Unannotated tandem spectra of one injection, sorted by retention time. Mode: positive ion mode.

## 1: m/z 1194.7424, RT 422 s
1194.7573:34 1189.4056:74 1189.0680:94 1184.0558:73 1183.7234:999 1183.3877:628 1178.0400:58 1177.7118:61 1173.7629:80 1173.2584:70 1139.7057:62 1139.3708:32 1124.2552:31 1123.7324:73 1121.0215:27 1120.6997:330 1120.3613:250 1087.6765:99 1087.3362:70 1050.7150:36 1050.6902:32 1050.1981:66 1015.5707:32 994.1597:36 993.6510:52 937.6248:31 937.1063:46 902.4751:53 887.5755:41 803.4089:33 716.3883:41 713.3993:31 614.3254:45 588.3100:45 402.2390:33 289.1508:73

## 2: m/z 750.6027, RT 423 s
750.6033:999 748.1938:7 733.5772:36 609.5215:59 571.5186:167 570.5176:57 569.5132:24 553.5107:590 552.5077:239 551.5009:127 484.2801:8 392.2948:9 390.2758:72 387.2895:33 364.2637:14 361.2741:100 359.2588:14 342.3067:8 341.3063:8 315.2803:197 314.2776:385 313.2740:201 305.2851:7 292.2960:6 287.2522:7 286.2483:8 285.2451:10 186.0771:26 185.0762:24 184.0724:56

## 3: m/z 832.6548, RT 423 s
832.6495:441 774.6030:999 773.5171:17 649.5142:19 647.5934:11 633.5840:13 184.0732:134

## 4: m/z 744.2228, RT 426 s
726.6152:11 603.5356:999 265.2519:12 184.0729:130

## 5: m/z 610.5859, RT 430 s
610.5860:533 592.5687:999 575.4970:35 574.5536:321 562.5579:95 328.3236:12 282.2789:42 264.2682:313 252.2684:61 59.0627:42

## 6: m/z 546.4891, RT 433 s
546.4884:999 528.5331:12 528.4793:752 408.4263:31 390.4066:35 380.4292:10 380.3913:156 364.3936:20 338.3806:348

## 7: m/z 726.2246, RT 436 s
683.4504:27 587.5254:75 585.5582:50 585.5278:392 585.5011:75 462.3193:44 462.3026:111 390.2931:61 390.2662:122 388.2667:170 388.2578:149 339.2914:999 337.2829:202 337.2729:57 335.2635:303 161.1344:26 135.1141:48 109.0975:43 81.0710:37

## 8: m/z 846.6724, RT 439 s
846.6643:264 788.6168:999 661.6053:21 184.0728:106

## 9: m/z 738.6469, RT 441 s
736.2643:38 576.5725:272 560.5762:165 558.5616:512 546.5598:70 444.3330:25 312.3258:41 282.2790:92 264.2687:999 252.2689:88

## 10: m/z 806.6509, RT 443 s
806.6617:999 804.0945:6 788.6337:8 665.5852:28 644.6027:42 628.6012:18 626.5866:143 614.5912:14 606.5618:6 417.3262:9 416.3255:13 415.3229:7 391.2778:6 390.2782:7 282.2785:6 264.2687:42 262.2533:17 185.0764:15 184.0730:124

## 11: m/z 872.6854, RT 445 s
814.6342:106 687.6294:999 352.2865:12 349.3479:12 184.0724:14

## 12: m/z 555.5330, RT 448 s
555.5291:436 538.5139:77 537.5235:999 313.2775:900 313.2379:13 310.3600:13 300.2849:57 282.2926:25 282.2757:28 257.2448:30 239.2408:37 141.1657:29 85.0991:23 71.0868:19 57.0739:27

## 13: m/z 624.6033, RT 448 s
624.6078:999 607.5464:8 606.6631:8 606.5828:610 589.5425:8 589.5048:19 588.5699:211 576.5695:77 551.3285:20 547.5255:8 379.2806:6 327.2721:10 327.2513:10 282.2799:16 278.2883:14 264.2689:238 252.2773:52 250.2491:59 238.2516:26 236.2360:9 59.0636:60

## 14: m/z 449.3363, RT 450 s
449.3370:999 123.1211:27 59.0636:442

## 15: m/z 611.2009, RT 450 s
594.5195:98 594.1573:19 578.1306:76 576.5073:999 575.5043:105 490.0602:37 416.0371:64 415.0477:19 415.0298:17 401.9892:79 400.9858:58 372.0985:16 356.0694:683 355.0692:495 342.0186:18 340.2939:372 339.2892:311 338.2789:24 337.2696:25 327.9715:22 326.9660:24 314.2787:14 313.2647:16 312.2612:229 311.2570:302 282.0519:109 281.0506:117 267.9983:93 266.9989:131 265.2528:15 264.2669:33 222.0872:82 221.0847:124 148.0643:13 147.0636:36 73.0492:26

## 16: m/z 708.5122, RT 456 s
708.5127:999 663.4556:646 607.3882:317 551.3273:192 495.2634:138 439.2043:29 383.1392:8

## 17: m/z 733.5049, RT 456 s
733.5104:999 731.1440:10 715.5663:11 592.5892:8 592.5497:19 590.5519:9 564.5293:10 395.3071:6 394.3004:12 393.3030:10 392.2991:6 369.3220:14 368.3203:16 367.3149:5 366.2647:12 342.3065:9 341.2996:33 340.2989:18 339.2922:11 185.0732:13 184.0712:95 71.0613:115

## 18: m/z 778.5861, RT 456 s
776.1046:44 665.4634:47 663.4653:55 637.5574:283 616.6026:288 605.5443:39 600.6064:152 599.5483:129 598.5917:617 597.5549:39 586.5991:60 581.5426:391 580.5396:168 579.5446:79 510.3001:85 392.2934:361 390.2712:59 389.3057:154 387.2881:842 343.3090:57 342.3083:139 341.3049:99 315.2779:56 314.2767:111 313.2730:107 282.2794:94 264.2676:999 252.2679:70 250.2524:118 185.0755:49 184.0709:109 116.1433:763

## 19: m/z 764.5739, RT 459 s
764.5795:999 663.4526:274 623.4942:9 607.3915:78 579.5574:13 551.3308:56 495.2635:39 439.2094:10 262.2518:5 185.0771:6 184.0723:18 102.1280:106 101.1082:8

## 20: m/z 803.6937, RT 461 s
785.6611:999 784.6573:25 783.6592:38 641.6258:78 640.6204:19 624.5687:23 623.6083:251 622.6049:106 621.6013:86 620.6049:12 607.6162:21 606.5531:84 605.5964:229 604.5965:89 603.5908:81 602.5826:13 593.5959:27 592.5957:17 591.5916:17 342.3098:14 341.3041:18 340.2944:18 339.2893:19 266.2749:34 265.2709:72 264.2679:57 253.2724:11 185.0775:14 184.0721:86

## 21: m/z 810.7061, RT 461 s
792.6688:35 751.5826:67 648.6311:999 630.6196:656 629.6132:30 628.6103:12 627.5912:26 612.6106:26 302.3049:13 284.2947:32 266.2830:17 265.2732:21 264.2690:30 184.0723:13

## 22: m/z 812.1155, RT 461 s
809.6578:41 794.6683:75 794.6395:76 793.6332:48 788.6703:45 752.5648:31 650.6370:231 649.6364:999 648.6342:148 648.5963:16 632.6236:161 631.6207:660 630.6213:118 630.5971:50 629.6332:26 629.6044:12 629.5614:20 628.5702:24 627.5498:17 627.5134:18 614.6061:20 614.5812:40 613.6146:19 285.3074:14 285.2932:23 284.2938:33 266.2879:25 265.2689:22 264.2687:43 262.2547:32 185.0719:26 184.0737:330

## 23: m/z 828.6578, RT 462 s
811.7019:10 810.6753:999 809.6725:23 808.6644:16 768.5240:76 666.6366:128 649.6389:10 648.6230:335 647.6161:88 646.6163:36 632.6265:28 631.6243:15 630.6121:255 629.6057:77 628.6034:38 618.6100:39 617.6087:15 266.2749:17 265.2710:67 264.2672:65 252.2682:12 184.0725:27

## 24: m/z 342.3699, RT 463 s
342.3735:999 301.1356:28 286.3019:7 272.2970:115 255.3090:10 255.2949:16 254.2867:140

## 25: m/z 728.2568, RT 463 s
710.5689:157 687.4497:22 589.5449:27 587.5388:290 495.2736:18 495.2559:18 464.3300:18 462.3188:18 462.2968:47 392.2884:41 390.2755:408 339.2914:999 338.2237:15 337.2845:20 337.2708:23 305.2909:53 292.3011:54 265.2584:13 265.2455:17

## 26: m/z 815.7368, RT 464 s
813.0851:69 797.6831:150 186.0780:201 185.0764:484 184.0734:999 124.9999:48 86.0979:15

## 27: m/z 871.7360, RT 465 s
871.7375:163 813.6868:999 686.6204:20 184.0733:151

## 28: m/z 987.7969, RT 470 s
987.7961:999 969.8134:19 969.7386:15 817.6318:11 816.6707:18 813.6913:437 813.6400:19 813.6081:7 784.6796:10 645.6552:26 508.5741:11 508.5472:10 494.5217:11 353.0286:7 326.3840:11 325.3744:7 324.3561:7 184.0748:101 177.1224:8 176.1160:8 175.1176:69

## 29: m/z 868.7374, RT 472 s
868.7354:999 865.9581:9 810.6837:99 792.6735:340 648.6282:20 630.6179:153 612.6078:37 264.2678:41 59.0628:30

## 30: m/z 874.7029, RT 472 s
816.6529:366 689.6451:999 184.0726:43

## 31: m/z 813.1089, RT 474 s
811.0853:13 795.6810:194 794.6795:999 793.6815:13 792.6700:15 753.5934:11 650.6342:48 649.6323:14 633.6302:41 632.6258:364 631.6221:124 630.6191:50 616.6301:18 615.6207:16 614.6136:120 613.6132:35 612.6084:20 602.6158:16 283.2831:15 282.2791:16 266.2750:57 265.2715:165 264.2689:162 253.2702:11 252.2681:13 184.0733:535

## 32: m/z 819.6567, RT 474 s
802.6791:929 784.6744:20 761.5893:24 640.6252:999 634.5867:47 622.6144:396 604.6049:19 187.0815:13 186.0775:81 185.0766:105 184.0732:264

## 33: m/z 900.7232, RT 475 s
842.6653:999 840.6282:23 715.6573:206 480.3350:10 184.0735:88

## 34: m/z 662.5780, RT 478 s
662.5818:999 645.5469:413 644.6549:9 644.6285:22 644.6017:14 632.6429:14 627.5428:211 627.5108:60 626.6032:12 607.3704:12 495.2665:17 389.3037:119 363.2894:34 361.2711:82 341.3055:309 339.2920:157 337.2669:9 315.2703:73 313.2742:164 297.2641:30 297.2546:36 287.2744:10 287.2369:54 271.2385:16 269.2249:39 265.2726:24 247.2385:14 217.1949:13 203.1745:13 189.1639:12 175.1487:16 173.1356:11 149.1286:10 145.0962:12 135.1171:9 133.0999:14

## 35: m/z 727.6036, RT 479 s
727.6036:999 710.6290:416 686.4407:527 454.3706:52 454.3541:17 390.2738:97 340.3013:30 339.2944:60 59.0677:28 59.0601:25

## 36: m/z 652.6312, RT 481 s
635.6350:12 634.6326:999 633.6407:23 632.6413:22 616.6066:156 604.6145:29 604.5935:16 575.5248:24 575.4995:33 547.4709:68 407.3184:64 381.3017:43 379.2856:131 355.2859:113 286.3029:15 285.2940:24 284.2977:16 282.2786:17 266.2849:13 264.2701:123 263.2395:14 252.2693:34 59.0624:13

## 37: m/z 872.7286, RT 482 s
872.7393:999 868.6697:10 814.7027:71 814.6431:11 813.7004:9 687.6301:939 652.6550:49 651.6478:31 650.6373:10 634.6332:21 349.3509:12 185.0777:11 184.0726:48

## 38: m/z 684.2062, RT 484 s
684.2041:999 667.5439:7 667.4974:10 489.0544:12 474.9899:15 429.0890:265 400.9974:5 400.9799:14 355.0695:101 341.0190:151 326.9680:6 324.9850:5 281.0476:29 267.0026:22 221.0838:30 207.0318:24 147.0656:12 73.0487:6

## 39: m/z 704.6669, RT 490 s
704.6693:999 702.4133:18 628.6223:6 628.6116:31 599.5118:8 589.5573:33 563.5351:44 419.2636:34 392.2903:10 392.2665:13 365.2609:10 354.4038:6 313.2787:12 313.2647:12 229.1487:10 185.0749:25 184.0764:10 184.0694:15 59.0633:104

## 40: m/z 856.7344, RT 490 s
838.7081:914 798.6871:91 796.5521:72 780.6722:289 694.6713:53 676.6536:218 675.6443:53 659.6043:108 658.6413:188 657.6425:52 618.6218:150 264.2693:69 184.0734:999

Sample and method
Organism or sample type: Mus musculus
Treatment: high-fat diet
Time: 24 weeks of age
Strain: C57BL/6
Material: dorsal root ganglia
Study: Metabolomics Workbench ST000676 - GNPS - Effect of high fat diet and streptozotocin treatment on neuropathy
